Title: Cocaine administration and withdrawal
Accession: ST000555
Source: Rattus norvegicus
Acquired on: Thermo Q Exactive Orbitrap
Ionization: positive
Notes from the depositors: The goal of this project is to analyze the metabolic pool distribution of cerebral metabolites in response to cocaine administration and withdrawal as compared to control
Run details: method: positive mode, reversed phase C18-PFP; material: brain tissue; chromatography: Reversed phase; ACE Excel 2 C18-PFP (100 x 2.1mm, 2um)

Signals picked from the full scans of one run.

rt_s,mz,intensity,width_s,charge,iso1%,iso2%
254,911.9,2.8e4,3,-,-,-
254,732.1,5.3e4,2,1,27,-
254,95.4,8.1e4,4,-,-,-
254,503.8,5.1e4,3,-,-,-
254,851.5,5.1e4,4,-,-,-
254,496.9,3.3e4,4,1,37,-
254,216.2,2.9e4,29,-,-,-
255,510.2,6.3e4,2,-,-,-
255,502.8,6.3e4,2,-,-,-
255,491.2,5.8e4,2,1,48,-
255,753.4,5.5e4,2,1,49,-
255,496.6,3.6e4,4,-,-,-
255,916.8,5.5e4,4,-,-,-
255,895.3,5.4e4,2,-,-,-
255,914.1,2.7e4,4,1,57,-
256,983.4,5.9e4,5,-,-,-
256,984.8,7.4e4,4,1,91,-
256,506.1,6.3e4,2,-,-,-
256,987.5,5.8e4,3,1,67,-
256,511.4,5.3e4,4,-,-,-
256,775.6,4.7e4,3,-,-,-
256,324.2,3.2e4,3,-,-,-
256,995.3,2.9e4,4,-,-,-
257,987.1,1.1e5,2,1,36,-
257,517.6,8.0e4,3,1,50,27
257,524.8,7.5e4,3,-,-,-
257,989.3,7.1e4,2,1,67,-
257,992.8,5.2e4,4,1,72,-
257,511.8,4.6e4,3,-,-,-
257,996.5,3.8e4,7,1,53,-
257,966.8,1.1e5,3,-,-,-
257,307.1,8.2e4,2,1,34,-
257,323.9,5.3e4,3,1,27,-
257,882.2,2.9e4,2,-,-,-
257,240.0,2.7e4,3,-,-,-
258,532.2,7.9e4,3,-,-,-
258,539.5,6.8e4,2,-,-,-
258,526.5,6.3e4,3,1,41,-
258,533.2,5.9e4,2,-,-,-
258,927.8,5.4e4,2,-,-,-
258,968.5,3.8e4,3,-,-,-
258,908.0,3.3e4,4,-,-,-
258,940.0,5.8e4,3,-,-,-
258,840.6,4.2e4,1,-,-,-
258,851.4,3.2e4,3,-,-,-
259,554.2,8.7e4,3,-,-,-
259,848.3,6.9e4,5,-,-,-
259,535.3,5.4e4,3,1,54,-
259,969.4,5.1e4,2,-,-,-
259,898.3,4.5e4,2,-,-,-
259,850.2,2.8e4,1,-,-,-
259,95.5,1.2e5,4,-,-,-
259,943.4,7.4e4,3,1,55,22
259,547.7,6.7e4,3,-,-,-
259,546.7,6.4e4,2,-,-,-
259,877.5,5.9e4,2,-,-,-
259,843.8,5.2e4,3,-,-,-
259,959.4,5.0e4,3,-,-,-
259,848.8,5.0e4,2,-,-,-
259,904.4,4.9e4,3,-,-,-
259,897.3,4.8e4,3,-,-,-
259,832.7,4.6e4,2,-,-,-
259,751.0,4.2e4,3,-,-,-
259,950.8,3.6e4,3,-,-,-
259,957.9,2.7e4,2,-,-,-
260,872.9,6.2e4,3,-,-,-
260,913.4,6.1e4,3,-,-,-
260,819.6,3.7e4,2,-,-,-
260,888.3,3.4e4,3,-,-,-
260,874.3,3.2e4,4,-,-,-
260,94.2,2.8e4,8,-,-,-
260,563.4,2.8e4,2,-,-,-
260,865.5,8.5e4,3,1,37,-
260,568.9,7.1e4,3,1,39,-
260,946.7,5.4e4,3,-,-,-
260,894.3,4.9e4,5,-,-,-
260,938.2,4.3e4,3,-,-,-
260,855.5,3.0e4,3,-,-,-
261,916.9,1.1e5,4,-,-,-
261,890.9,6.1e4,5,-,-,-
261,555.6,5.7e4,2,-,-,-
261,878.6,5.2e4,3,-,-,-
261,206.9,5.2e4,19,-,-,-
261,998.5,5.0e4,3,1,60,-
261,160.2,4.3e4,42,-,-,-
261,562.4,3.9e4,2,-,-,-
261,863.1,7.3e4,3,-,-,-
261,570.5,6.7e4,3,1,33,-
261,990.8,6.2e4,6,-,-,-
261,583.6,5.5e4,3,-,-,-
261,832.1,5.2e4,2,-,-,-
261,549.7,2.8e4,3,1,56,-
261,940.0,6.7e4,3,-,-,-
261,577.2,4.8e4,3,-,-,-
261,564.6,4.7e4,3,1,35,-
261,576.0,4.5e4,3,-,-,-
261,925.1,4.1e4,3,-,-,-
261,231.1,3.6e4,4,-,-,-
262,907.0,6.6e4,2,-,-,-
262,924.5,5.9e4,3,-,-,-
262,860.3,4.8e4,4,-,-,-
262,955.9,4.5e4,2,-,-,-
262,584.6,3.7e4,3,-,-,-
262,452.5,3.3e4,2,-,-,-
262,987.5,3.1e4,3,-,-,-
262,596.9,9.6e4,4,-,-,-
262,598.3,7.2e4,3,-,-,-
262,585.1,5.6e4,2,1,58,-
262,590.9,5.6e4,2,1,58,-
262,930.1,4.7e4,4,-,-,-
262,591.7,4.6e4,3,-,-,-
262,208.8,4.1e4,7,-,-,-
262,774.6,3.4e4,3,-,-,-
262,999.0,2.8e4,4,-,-,-
263,918.4,7.0e4,3,-,-,-
263,926.7,6.5e4,2,1,60,-
263,929.6,4.8e4,4,1,69,-
263,977.5,4.7e4,5,-,-,-
263,248.2,3.7e4,2,-,-,-
263,330.1,3.3e4,7,-,-,-
263,935.1,3.0e4,3,-,-,-
263,933.6,7.0e4,2,1,33,-
263,762.6,5.4e4,2,-,-,-
263,976.2,5.2e4,3,-,-,-
263,907.6,4.8e4,3,-,-,-
263,914.2,4.1e4,4,-,-,-
263,454.4,3.1e4,5,1,46,-
263,917.7,2.8e4,4,-,-,-
263,332.1,2.7e4,3,-,-,-
263,948.2,2.7e4,3,-,-,-
264,613.0,5.8e4,3,-,-,-
264,463.0,5.4e4,2,-,-,-
264,943.6,5.2e4,2,-,-,-
264,599.7,4.4e4,3,-,-,-
264,464.2,3.4e4,3,-,-,-
264,627.4,5.6e4,2,-,-,-
264,954.5,3.7e4,2,-,-,-
264,858.1,3.6e4,1,-,-,-
264,608.5,3.1e4,2,-,-,-
264,200.9,1.0e5,39,-,-,-
264,625.9,9.3e4,2,-,-,-
264,995.3,7.5e4,2,-,-,-
264,474.0,6.8e4,2,-,-,-
264,989.1,6.5e4,3,1,65,-
264,819.9,6.1e4,3,-,-,-
264,614.5,6.0e4,2,-,-,-
264,620.2,4.4e4,3,-,-,-
264,475.1,4.1e4,2,1,45,-
264,621.2,3.2e4,2,-,-,-
265,982.0,6.3e4,3,-,-,-
265,906.0,3.5e4,3,-,-,-
265,986.0,3.2e4,7,-,-,-
265,972.4,3.2e4,2,-,-,-
265,941.6,2.8e4,6,-,-,-
265,640.6,1.2e5,2,1,21,-
265,485.1,7.8e4,3,-,-,-
265,486.2,5.6e4,2,1,51,-
265,981.5,5.5e4,4,-,-,-
265,642.2,3.8e4,2,-,-,-
265,634.7,3.4e4,1,-,-,-
266,976.6,1.1e5,3,-,-,-
266,978.2,7.4e4,2,-,-,-
266,484.8,7.4e4,3,-,-,-
266,971.1,6.8e4,3,1,53,-
266,993.0,6.2e4,3,-,-,-
266,984.2,5.7e4,3,-,-,-
266,629.5,3.0e4,3,-,-,-
266,998.0,2.9e4,3,-,-,-
266,467.8,2.8e4,5,-,-,-
266,995.8,6.4e4,2,1,48,-
266,497.3,4.7e4,2,-,-,-
266,978.7,4.7e4,3,-,-,-
266,290.2,4.3e4,2,-,-,-
266,643.9,3.5e4,3,-,-,-
266,291.2,2.9e4,3,-,-,-
267,496.0,8.8e4,2,-,-,-
267,655.2,7.4e4,3,-,-,-
267,498.3,3.0e4,3,-,-,-
267,491.6,3.0e4,2,-,-,-
267,973.6,2.8e4,3,-,-,-
267,507.0,7.0e4,3,-,-,-
267,204.1,6.8e4,8,-,-,-
267,952.4,4.1e4,1,-,-,-
267,508.3,3.8e4,3,-,-,-
267,915.4,3.8e4,5,-,-,-
267,938.9,3.4e4,3,1,58,-
267,808.1,2.8e4,3,-,-,-
267,944.9,2.8e4,3,1,68,-
268,669.9,6.6e4,2,1,49,-
268,517.8,6.0e4,2,1,42,-
268,818.9,4.5e4,2,-,-,-
268,513.8,4.5e4,3,-,-,-
268,505.1,3.8e4,3,-,-,-
268,884.6,2.8e4,3,-,-,-
268,658.3,2.7e4,3,-,-,-
268,509.3,2.7e4,2,-,-,-
268,951.3,2.7e4,3,-,-,-
268,247.1,9.8e4,2,-,-,-
268,810.9,7.5e4,2,1,26,-
268,255.3,6.7e4,3,-,-,-
